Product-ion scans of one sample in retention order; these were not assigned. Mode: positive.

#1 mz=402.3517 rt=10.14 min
137.0605  999,
177.0921  744,
402.3524  558,
138.0675  485,
136.0532  483,
150.0686  196,
178.0966  163,
163.0764  143,
400.3136  109,
399.3086  79,
149.0614  64,
149.0961  62,
191.1096  54,
139.0722  45,
109.0648  44,
151.0748  39,
81.0718  37,
155.0138  37

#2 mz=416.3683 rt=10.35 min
151.0765  999,
416.3684  300,
150.0686  232,
191.1080  191,
152.0816  143,
177.0920  56,
164.0840  33,
123.0815  30,
205.1241  26,
163.0781  22

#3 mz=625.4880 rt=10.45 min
622.0334  999,
623.0360  224,
540.0101  118,
423.3653  116,
558.0209  44,
424.3707  42,
477.9941  41,
475.9980  28,
393.9730  25,
541.0114  23

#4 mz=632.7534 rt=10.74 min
629.4370  999,
629.7707  719,
629.1024  486,
174.0733  353,
203.0936  311,
232.1140  308,
630.0995  278,
249.0657  262,
261.1367  255,
621.4194  242,
563.3776  241,
307.1051  212,
209.0328  208,
155.0789  190,
423.1929  186,
175.0705  162,
266.2862  161,
365.1438  158

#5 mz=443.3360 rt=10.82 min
443.3373  999,
165.0919  158,
205.1227  59,
389.1721  52,
259.0370  47,
333.1061  45,
315.0963  39,
343.1672  38,
179.0655  36

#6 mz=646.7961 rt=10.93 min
447.2958  999,
389.2532  824,
621.4200  736,
563.3751  733,
505.3384  716,
117.0918  712,
409.2710  559,
438.2869  521,
232.1147  518,
175.1332  494,
203.0945  485,
337.1083  482,
467.3134  470,
331.2091  450,
174.0726  424,
496.3344  365,
155.0811  338,
380.2459  335

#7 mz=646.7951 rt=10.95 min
505.3399  999,
447.2928  880,
621.4195  844,
563.3790  777,
232.1145  729,
203.0948  657,
175.1342  642,
174.0737  606,
389.2564  577,
409.2683  543,
117.0920  527,
155.0783  520,
438.2907  517,
261.1358  447,
337.1055  398,
233.1116  396,
249.0643  389,
380.2465  364

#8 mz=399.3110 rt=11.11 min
399.3098  999,
396.4255  121,
397.4225  96,
397.2882  33,
175.1496  30

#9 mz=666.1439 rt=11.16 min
447.2973  999,
505.3377  753,
438.2922  585,
175.1322  532,
389.2536  524,
621.4236  496,
117.0923  492,
371.2419  395,
525.3535  373,
232.1134  356,
174.0738  355,
496.3355  340,
186.1262  312,
563.3796  303,
203.0936  302,
438.7935  284,
233.1752  265,
409.2708  256

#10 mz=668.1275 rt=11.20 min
668.1299  999,
447.2968  214,
621.4226  179,
467.3116  165,
438.2938  145,
563.3780  138,
409.2712  133,
389.2549  123,
380.2491  120,
505.3372  113,
175.1343  93,
496.3315  86,
506.3425  80,
203.0941  77,
157.1056  76,
313.2018  71,
117.0906  71,
232.1147  71

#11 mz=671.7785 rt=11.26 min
668.1299  999,
668.4634  747,
174.0726  411,
668.7963  382,
249.0627  301,
307.1052  276,
621.4212  271,
203.0934  239,
232.1144  193,
667.7929  174,
447.2910  173,
247.0509  167,
389.2505  157,
563.3765  151,
506.3383  144,
655.3587  144,
669.1272  135,
505.3450  130

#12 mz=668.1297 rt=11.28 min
668.1277  999,
438.2907  172,
621.4223  171,
389.2542  156,
447.2942  147,
409.2708  141,
525.3570  131,
563.3803  128,
505.3383  123,
99.0810  107,
117.0920  100,
467.3144  98,
380.2495  91,
203.0940  78,
467.8082  74,
496.3354  74,
174.0721  72,
175.1333  66

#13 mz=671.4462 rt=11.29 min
668.1292  999,
667.7963  835,
668.4642  680,
668.7992  315,
249.0622  190,
174.0734  179,
232.1133  118,
203.0919  117,
563.3788  110,
621.4206  96,
481.2261  94,
365.1502  91,
447.2983  87,
175.0713  87,
389.2503  82,
155.0810  81,
667.4630  80,
669.1284  76

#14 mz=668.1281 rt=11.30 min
668.1284  999,
621.4219  238,
447.2931  189,
505.3363  173,
389.2522  162,
563.3846  139,
117.0920  126,
409.2699  125,
467.3126  123,
380.2467  122,
438.2915  93,
174.0742  86,
232.1167  86,
496.3261  85,
175.1323  81,
99.0812  77,
525.3526  77,
438.8002  76

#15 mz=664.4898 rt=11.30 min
447.2964  999,
495.2687  884,
505.3365  775,
438.2888  688,
563.3823  674,
621.4198  662,
389.2502  641,
467.3093  621,
409.2670  559,
551.3317  520,
117.0909  487,
467.8087  427,
409.7717  397,
380.2481  391,
175.1313  373,
496.3371  370,
525.3572  364,
607.3934  364

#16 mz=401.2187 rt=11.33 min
399.3103  999,
352.6794  489,
353.1824  180,
353.6803  164,
344.6642  132,
246.0902  83,
248.0721  75,
264.1081  72,
271.1099  71,
191.1448  59,
147.1159  58,
291.0812  51,
399.2482  50

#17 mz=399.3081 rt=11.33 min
399.3101  999,
352.6796  308,
353.1797  93,
264.1013  91,
248.0690  80,
191.1447  67,
116.9724  58,
131.0000  53,
161.1336  51

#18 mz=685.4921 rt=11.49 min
467.3158  999,
447.2953  819,
409.2704  734,
563.3804  728,
621.4212  721,
175.1347  683,
505.3374  663,
679.4636  641,
438.2840  636,
117.0926  623,
496.3366  441,
525.3547  425,
389.2477  421,
409.7743  383,
157.1040  343,
233.1726  336,
331.2136  323,
496.8361  323

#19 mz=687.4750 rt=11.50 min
687.4749  999,
621.4229  218,
505.3383  206,
679.4609  188,
563.3785  185,
409.2684  173,
438.2922  156,
389.2516  154,
447.2940  151,
467.3107  146,
496.3305  141,
380.2539  110,
554.3763  109,
174.0745  94,
186.1250  93,
203.0901  92,
157.1042  90,
506.3379  90

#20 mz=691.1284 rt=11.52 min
687.8076  999,
687.4760  923,
688.1449  367,
203.0928  180,
687.1376  178,
365.1457  172,
232.1157  163,
679.4628  159,
505.3372  152,
249.0619  150,
483.2283  136,
307.1054  132,
261.1357  129,
174.0713  125,
423.1897  118,
262.1375  110,
655.3571  103,
247.0510  103

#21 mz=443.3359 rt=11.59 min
443.3367  999,
333.1114  70,
259.0359  62,
179.0702  61,
315.0975  59,
389.1757  49,
177.0300  38,
287.1038  38

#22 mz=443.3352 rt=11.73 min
443.3361  999,
333.1103  87,
179.0697  82,
315.0994  82,
389.1719  77,
259.0330  41

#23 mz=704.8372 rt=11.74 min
365.1360  999,
447.2958  664,
621.4176  606,
679.4683  565,
389.2529  504,
175.1327  484,
380.2483  456,
554.3727  456,
505.3376  431,
563.3762  423,
438.2908  401,
117.0894  375,
467.3120  370,
351.2292  350,
467.8138  325,
186.1259  287,
506.3378  281,
496.8345  276

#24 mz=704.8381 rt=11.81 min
175.1338  999,
447.2959  946,
679.4625  899,
365.1382  854,
467.3118  815,
438.2940  800,
389.2545  768,
505.3359  696,
563.3797  659,
157.1048  657,
409.2676  567,
157.1236  561,
371.2438  557,
621.4218  539,
680.4688  538,
409.7696  531,
380.2487  518,
117.0921  507

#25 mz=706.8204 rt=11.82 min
706.8216  999,
365.1358  204,
438.2876  175,
505.3330  146,
679.4645  144,
496.3305  134,
409.2683  133,
563.3749  125,
447.2953  120,
467.3124  114,
438.7917  112,
467.8123  112,
389.2547  107,
117.0910  98,
621.4238  95,
525.3533  89,
680.4684  70,
371.2412  69

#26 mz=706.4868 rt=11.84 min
706.4880  999,
365.1374  117,
389.2527  97,
679.4641  86,
447.2931  82,
467.3117  81,
409.2694  80,
496.3333  71,
621.4214  64,
563.3776  61,
505.3368  61,
380.2503  56,
117.0912  55,
438.2904  53,
525.3510  53,
175.1335  44,
99.0803  41,
186.1252  39

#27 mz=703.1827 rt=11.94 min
409.2688  999,
467.3099  933,
679.4630  898,
496.3324  830,
438.2878  805,
447.2945  734,
505.3346  694,
621.4210  683,
117.0913  667,
438.7890  626,
389.2522  612,
380.2487  564,
563.3826  531,
365.1332  524,
233.1745  513,
313.1986  479,
175.1326  464,
525.3558  424

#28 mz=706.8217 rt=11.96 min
706.8211  999,
438.2898  116,
679.4634  110,
409.2689  104,
496.3326  96,
365.1353  88,
447.2964  86,
525.3530  85,
467.3097  84,
389.2521  79,
117.0913  76,
505.3361  73,
621.4211  71,
563.3777  51,
380.2495  50,
157.1035  47,
409.7713  46,
467.8171  45

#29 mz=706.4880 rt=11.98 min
706.4869  999,
365.1356  68,
447.2944  67,
679.4571  64,
409.2660  64,
117.0918  50,
621.4196  45,
496.3290  45,
438.2891  45,
467.3083  44,
505.3340  43,
380.2483  37,
389.2516  37,
467.8099  36,
563.3777  35,
175.1333  34,
409.7700  33,
496.8331  33

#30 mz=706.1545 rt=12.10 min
706.1527  999,
365.1356  375,
366.1392  84,
438.2898  64,
679.4572  59,
447.2928  57,
505.3286  55,
380.2421  49,
563.3752  46,
175.1323  46,
409.2704  41,
233.1724  38,
117.0943  35,
621.4111  35,
115.0758  34,
467.3091  31,
409.7690  30,
157.1238  28

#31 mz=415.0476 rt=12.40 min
149.0595  999,
105.0346  292,
283.0273  264,
239.0015  171,
150.0634  110,
212.9850  101,
168.9955  76,
195.0107  74,
150.9854  70,
284.0279  61,
265.0176  48,
106.0401  42,
266.9133  29,
194.9767  28,
230.9982  28,
248.8997  26,
257.0102  23,
343.0280  23

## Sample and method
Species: Homo sapiens
MS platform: maXis
Preparation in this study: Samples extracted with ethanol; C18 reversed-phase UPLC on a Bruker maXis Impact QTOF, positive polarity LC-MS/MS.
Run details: method: C18 RP-UPLC maXis Impact positive mode; material: feces; clinical group: healthy late preterm infant
MassIVE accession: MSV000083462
